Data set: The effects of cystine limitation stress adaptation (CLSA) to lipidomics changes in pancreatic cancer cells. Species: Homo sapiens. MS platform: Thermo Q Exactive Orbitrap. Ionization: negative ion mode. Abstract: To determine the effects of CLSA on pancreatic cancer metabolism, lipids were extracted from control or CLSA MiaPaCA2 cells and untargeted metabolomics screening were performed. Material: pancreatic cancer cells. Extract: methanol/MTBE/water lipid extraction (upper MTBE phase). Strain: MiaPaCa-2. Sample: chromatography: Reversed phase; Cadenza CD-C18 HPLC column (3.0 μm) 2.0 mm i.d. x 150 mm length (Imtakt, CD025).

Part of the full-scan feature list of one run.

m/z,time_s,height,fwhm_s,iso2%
247.001,1610,7.0e4,63,-
1016.809,1610,6.8e4,18,-
265.951,1610,6.7e4,21,-
257.176,1610,5.7e4,304,-
213.016,1610,5.7e4,41,-
489.197,1610,5.5e4,14,-
271.192,1610,5.5e4,83,-
725.645,1613,3.8e5,8,-
259.936,1613,2.3e5,41,-
698.627,1613,2.1e5,8,-
812.659,1613,1.7e5,11,-
144.924,1613,1.2e5,43,-
299.150,1613,6.8e4,74,-
326.989,1613,6.8e4,113,-
159.976,1613,6.2e4,35,-
970.755,1616,2.5e5,11,-
706.676,1616,2.2e5,17,-
494.970,1616,9.5e4,115,-
487.020,1616,8.8e4,259,-
371.015,1616,6.6e4,340,-
389.146,1616,6.1e4,35,-
551.033,1616,5.3e4,57,-
876.713,1619,4.8e5,9,-
814.674,1619,3.9e5,11,-
644.963,1619,9.0e4,119,-
794.956,1619,7.8e4,94,-
274.996,1619,7.6e4,90,-
349.013,1619,6.3e4,58,-
473.005,1619,5.7e4,41,-
429.037,1619,5.3e4,64,-
465.198,1619,5.2e4,28,-
238.995,1619,5.2e4,34,-
1011.817,1621,3.2e5,11,-
301.166,1621,5.9e4,33,-
463.023,1621,5.7e4,49,-
723.483,1624,7.4e4,17,-
744.957,1624,7.1e4,98,-
231.124,1624,6.0e4,52,-
146.967,1626,1.6e5,14,-
1357.917,1626,1.2e5,12,-
151.089,1626,8.6e4,113,-
159.031,1626,5.7e4,37,-
739.661,1630,3.4e5,14,-
465.018,1630,7.0e4,112,-
203.034,1630,7.0e4,61,-
285.098,1630,6.3e4,59,-
385.031,1630,6.1e4,63,-
433.012,1630,6.0e4,225,-
619.643,1633,1.0e5,24,-
232.932,1633,9.6e4,40,-
187.943,1633,8.4e4,46,-
467.015,1633,5.7e4,43,-
331.022,1633,5.4e4,20,-
483.009,1633,5.2e4,65,-
685.467,1636,1.6e5,10,-
894.950,1636,1.3e5,138,-
694.676,1636,7.6e4,14,-
620.646,1636,6.7e4,16,-
698.475,1639,4.5e5,8,-
1345.917,1639,3.6e5,10,-
944.949,1639,1.7e5,127,-
444.973,1639,1.3e5,170,-
594.964,1639,9.1e4,57,-
544.966,1639,8.9e4,144,-
694.961,1639,8.6e4,73,-
211.135,1639,6.7e4,137,-
188.982,1639,6.0e4,28,-
336.993,1639,6.0e4,233,-
844.954,1641,9.0e4,88,-
633.658,1641,6.2e4,15,-
174.086,1641,6.0e4,261,-
505.011,1641,5.8e4,98,-
593.956,1641,5.6e4,18,-
724.490,1643,5.1e5,8,-
238.979,1643,8.3e4,54,-
784.709,1643,7.4e4,11,-
168.990,1643,5.5e4,227,-
737.499,1646,1.1e5,8,-
317.007,1646,5.8e4,55,-
173.010,1646,5.3e4,16,-
1385.947,1648,3.8e5,10,36
399.010,1648,5.3e4,26,-
431.016,1648,5.2e4,65,-
248.961,1651,1.9e5,10,-
185.119,1651,7.6e4,257,-
1039.848,1651,6.8e4,11,-
1013.833,1656,3.5e5,6,-
473.283,1656,5.8e4,70,-
699.483,1658,4.3e5,10,-
686.475,1658,1.0e5,6,-
519.026,1658,6.9e4,237,-
215.166,1660,5.8e4,261,-
647.673,1660,5.8e4,9,-
946.755,1660,5.2e4,9,-
277.145,1660,5.1e4,244,-
1347.934,1661,2.1e5,8,40
661.689,1661,8.1e4,18,-
1139.859,1661,5.5e4,9,-
902.565,1662,1.2e5,7,-
738.506,1662,7.0e4,7,-
706.491,1666,6.5e4,10,-
1387.962,1668,1.6e5,10,40
719.498,1668,9.4e4,7,-
257.939,1670,3.0e5,10,-
248.961,1670,1.4e5,12,-
259.936,1670,1.0e5,10,-
232.931,1670,8.8e4,15,-
1361.948,1670,7.3e4,8,-
331.023,1670,6.1e4,72,-
796.744,1674,7.1e4,8,-
713.498,1676,4.5e5,8,-
726.506,1676,4.0e5,8,-
700.491,1676,2.2e5,8,-
1067.881,1676,1.0e5,8,-
951.773,1681,8.3e4,14,-
1349.949,1683,1.1e5,9,-
927.771,1685,2.8e5,12,-
875.741,1687,4.2e5,10,22
248.961,1687,1.6e5,12,-
161.046,1687,1.6e5,25,-
299.016,1687,6.2e4,33,-
413.026,1687,6.0e4,34,-
317.007,1687,5.9e4,37,-
381.019,1687,5.4e4,42,-
367.004,1687,5.2e4,72,-
901.756,1688,4.7e5,12,20
175.062,1688,1.1e5,93,-
187.943,1688,8.3e4,27,-
1389.978,1688,8.0e4,10,-
267.010,1688,6.5e4,23,-
229.938,1688,5.5e4,46,-
849.726,1691,1.5e5,7,-
285.001,1691,6.9e4,31,-
1121.928,1691,5.7e4,10,-
979.804,1692,9.3e4,14,-
714.506,1692,7.6e4,9,-
953.789,1694,1.7e5,13,-
915.772,1694,7.8e4,9,-
1095.911,1697,1.4e5,11,-
955.804,1705,9.8e4,20,-
223.979,1708,1.0e5,172,-
943.805,1713,9.9e4,8,-
981.819,1713,7.0e4,11,-
172.099,1713,6.4e4,261,-
917.787,1715,2.3e5,9,-
1123.942,1715,9.0e4,11,-
293.176,1717,7.5e4,152,-
319.039,1717,7.3e4,68,-
1097.927,1720,1.1e5,10,-
241.033,1720,8.7e4,100,-
891.772,1720,6.7e4,9,-
957.820,1722,1.5e5,10,-
227.054,1722,1.1e5,19,-
154.997,1722,6.1e4,83,-
213.039,1725,2.3e5,78,-
931.802,1727,4.2e5,10,23
287.033,1727,6.6e4,38,-
203.034,1727,6.4e4,143,-
200.130,1727,6.0e4,146,-
154.975,1732,6.9e4,85,-
426.924,1736,6.8e4,16,-
209.927,1736,5.5e4,38,-
985.851,1739,1.2e5,9,-
994.944,1741,8.9e4,194,-
212.980,1744,9.6e4,127,-
1013.882,1756,1.3e5,10,-
157.013,1756,7.5e4,97,-
242.177,1758,8.7e4,251,-
358.995,1758,7.4e4,239,-
533.042,1758,5.3e4,270,-
804.581,1763,1.3e5,10,-
230.029,1771,8.8e4,35,-
176.999,1775,1.4e5,171,-
1015.897,1777,1.2e5,9,-
229.970,1784,8.0e4,24,-
197.964,1792,3.0e5,123,-
1044.939,1796,6.8e4,73,-
247.001,1801,7.1e4,160,-
150.003,1815,9.5e4,381,-
226.963,1817,5.4e4,9,-
426.924,1825,6.8e4,27,-
255.233,1825,6.3e4,277,-
267.968,1825,5.2e4,212,-
200.999,1839,6.3e4,162,-
170.945,1839,6.0e4,101,-
423.328,1845,1.1e5,185,-
238.932,1847,2.2e5,146,-
218.989,1849,6.5e4,168,-
194.083,1852,9.8e4,375,-
308.917,1856,1.1e5,116,-
243.953,1856,5.8e4,63,-
349.913,1856,5.4e4,40,-
306.919,1859,2.8e5,131,-
199.110,1862,6.1e4,119,-
458.869,1864,6.1e4,73,-
323.910,1869,7.9e4,59,-
226.963,1869,5.7e4,62,-
153.104,1872,7.9e4,128,-
481.427,1875,6.8e4,101,-
219.103,1876,9.4e4,239,-
225.898,1876,7.1e4,16,-
390.881,1876,6.5e4,41,-
240.929,1880,7.9e4,109,-
264.991,1880,7.6e4,169,-
379.269,1881,8.4e4,86,-
391.897,1881,6.8e4,75,-
581.528,1881,5.8e4,45,-
478.874,1881,5.6e4,50,-
526.856,1883,5.8e4,57,-
367.265,1885,1.1e5,183,-
367.907,1885,5.6e4,32,-
151.089,1887,1.3e5,121,-
332.281,1887,5.9e4,122,-
165.104,1889,8.0e4,142,-
296.998,1889,5.3e4,196,-
376.904,1891,8.6e4,83,-
409.312,1892,7.6e4,112,-
459.885,1892,6.3e4,50,-
321.156,1892,5.5e4,74,-
277.145,1892,5.2e4,21,-
271.228,1895,9.3e4,322,-
163.005,1895,5.5e4,11,-
374.907,1897,2.3e5,100,-
609.561,1897,7.6e4,43,-
512.879,1897,7.2e4,45,-
577.288,1897,5.8e4,28,-
662.833,1897,5.5e4,31,-
257.939,1899,4.7e5,115,-
442.895,1899,2.4e5,98,-
311.202,1899,8.5e4,57,-
580.868,1899,8.4e4,37,-
444.892,1899,7.4e4,72,-
259.936,1902,1.6e5,108,-
553.876,1902,7.4e4,60,-
593.282,1902,6.5e4,50,-
533.260,1902,5.5e4,30,-
510.882,1904,2.4e5,72,-
477.235,1904,1.5e5,31,-
461.204,1904,8.9e4,35,-
231.006,1904,6.3e4,9,-
419.157,1904,6.3e4,27,-
489.235,1904,6.0e4,31,-
535.240,1904,5.9e4,51,-
401.926,1906,2.8e5,102,-
537.902,1906,1.9e5,83,-
379.162,1906,8.8e4,25,-
421.209,1906,8.4e4,10,-
387.115,1906,7.5e4,22,-
465.235,1906,6.5e4,27,-
429.177,1906,5.9e4,25,-
730.823,1906,5.3e4,41,-
537.256,1908,1.5e5,33,-
521.261,1908,1.4e5,33,-
447.224,1908,1.2e5,48,-
365.182,1908,1.0e5,23,-
505.266,1908,9.8e4,13,-
401.182,1908,8.4e4,35,-
417.214,1908,7.7e4,30,-
243.197,1908,7.6e4,180,-
371.172,1908,5.9e4,22,-
417.900,1908,5.8e4,13,-
317.966,1908,5.7e4,47,-
267.968,1908,5.6e4,8,-
439.889,1910,8.2e4,35,-
160.975,1910,7.0e4,32,-
287.150,1910,6.3e4,32,-
253.108,1910,6.2e4,44,-
255.161,1910,5.7e4,37,-
459.188,1910,5.5e4,16,-
469.914,1912,2.8e5,92,-
479.214,1912,2.1e5,41,-
359.172,1912,1.4e5,41,-
173.119,1912,1.2e5,374,-
156.982,1912,1.1e5,54,-
283.119,1912,1.1e5,45,-
472.883,1912,1.0e5,9,-
373.187,1912,9.3e4,50,-
345.120,1912,8.5e4,42,-
437.204,1912,7.4e4,22,-
549.255,1912,7.3e4,26,-
407.157,1912,7.0e4,23,-
236.931,1912,6.9e4,29,-
313.130,1912,6.9e4,35,-
436.192,1912,6.3e4,31,-
229.072,1915,1.1e5,20,-
503.250,1915,8.6e4,22,-
521.224,1915,8.5e4,16,-
465.199,1915,8.4e4,18,-
149.025,1915,8.2e4,20,-
505.230,1915,8.1e4,27,-
153.032,1915,6.2e4,24,-
630.889,1916,3.6e5,51,-
578.871,1916,2.1e5,73,-
433.209,1916,1.3e5,45,-
741.865,1916,1.2e5,35,-
621.864,1916,1.1e5,11,-
463.183,1916,9.5e4,12,-
481.230,1916,9.1e4,18,-
387.167,1916,8.8e4,18,-
787.853,1916,8.6e4,27,-
686.378,1916,7.5e4,10,-
519.245,1916,7.0e4,33,-
766.865,1919,2.6e5,38,-
834.851,1919,1.7e5,38,-
144.046,1919,1.6e5,80,-
553.250,1919,1.0e5,35,-
507.877,1919,9.1e4,30,-
677.884,1919,8.1e4,24,-
617.881,1919,7.5e4,12,-
362.154,1919,7.4e4,24,-
714.849,1922,2.0e5,60,-
605.890,1922,1.8e5,66,-
673.880,1922,1.5e5,35,-
876.830,1922,1.4e5,37,-
665.381,1922,9.7e4,19,-
631.389,1922,9.6e4,20,-
426.924,1922,9.5e4,13,-
485.887,1922,8.9e4,15,-
767.368,1922,8.7e4,13,-
468.897,1924,5.1e5,67,-
646.861,1924,2.2e5,63,-
651.875,1924,1.1e5,16,-
944.820,1924,1.1e5,36,-
1012.806,1924,8.8e4,10,-
643.888,1924,8.0e4,30,-
321.018,1924,7.7e4,38,-
575.900,1924,6.9e4,10,-
503.214,1924,6.6e4,26,-
792.865,1926,5.3e5,32,-
604.873,1926,4.3e5,54,-
698.877,1926,3.5e5,36,-
672.861,1926,3.3e5,44,-
740.850,1926,3.1e5,38,-
860.854,1926,2.5e5,38,-
808.839,1926,2.3e5,36,-
562.900,1926,2.2e5,70,-
782.839,1926,1.5e5,44,-
928.840,1926,1.5e5,36,-
725.880,1926,1.3e5,27,-
902.840,1926,1.2e5,16,-
596.887,1926,1.1e5,22,-
181.977,1926,1.1e5,18,-
758.873,1926,8.1e4,19,-
826.859,1926,7.6e4,21,-
417.001,1926,7.4e4,22,-
400.910,1928,5.6e5,55,-
536.884,1928,4.6e5,56,-
690.883,1928,1.4e5,24,-
402.908,1928,7.0e4,32,-
349.913,1928,5.9e4,20,-
332.922,1929,5.4e5,65,-
264.935,1929,4.1e5,52,-
494.912,1929,1.6e5,59,-
996.829,1929,9.4e4,24,-
918.815,1929,9.4e4,38,-
609.896,1929,7.9e4,27,-
719.864,1929,7.7e4,34,-
800.853,1929,7.3e4,20,-
693.859,1929,6.9e4,20,-
248.954,1929,6.7e4,22,-
745.871,1929,6.6e4,29,-
622.894,1931,1.5e5,18,-
371.902,1931,1.4e5,26,-
664.876,1931,1.2e5,18,-
850.828,1931,9.2e4,36,-
970.830,1931,7.8e4,29,-
387.115,1931,7.6e4,14,-
271.192,1931,6.3e4,28,-
688.840,1931,5.9e4,47,-
160.977,1934,9.0e4,15,-
793.869,1934,7.1e4,34,-
583.886,1934,6.2e4,23,-
552.858,1934,5.6e4,20,-
303.914,1937,1.0e5,26,-
732.865,1937,9.2e4,15,-
435.895,1937,5.5e4,33,-
299.919,1940,2.5e5,18,-
348.860,1940,1.3e5,16,-
367.907,1940,9.2e4,16,-
196.948,1940,8.7e4,27,-
455.014,1940,7.0e4,25,-
187.943,1940,7.0e4,12,-
590.904,1940,5.7e4,50,-
207.932,1942,7.1e4,21,-
620.849,1942,5.9e4,28,-
484.871,1944,6.9e4,25,-
189.932,1946,8.8e4,39,-
634.893,1948,5.9e4,59,-
241.181,1952,5.7e4,31,-
285.207,1954,5.8e4,10,-
333.018,1954,5.3e4,29,-
352.854,1963,2.9e5,16,-
515.787,1963,2.4e5,16,-
500.785,1963,2.3e5,16,-
207.932,1963,2.0e5,17,-
539.787,1963,1.9e5,12,-
192.929,1963,1.3e5,9,-
233.931,1963,1.1e5,12,-
232.932,1963,9.3e4,18,-
187.943,1963,8.7e4,17,-
303.914,1965,6.9e4,12,-
144.924,1968,5.3e5,36,-
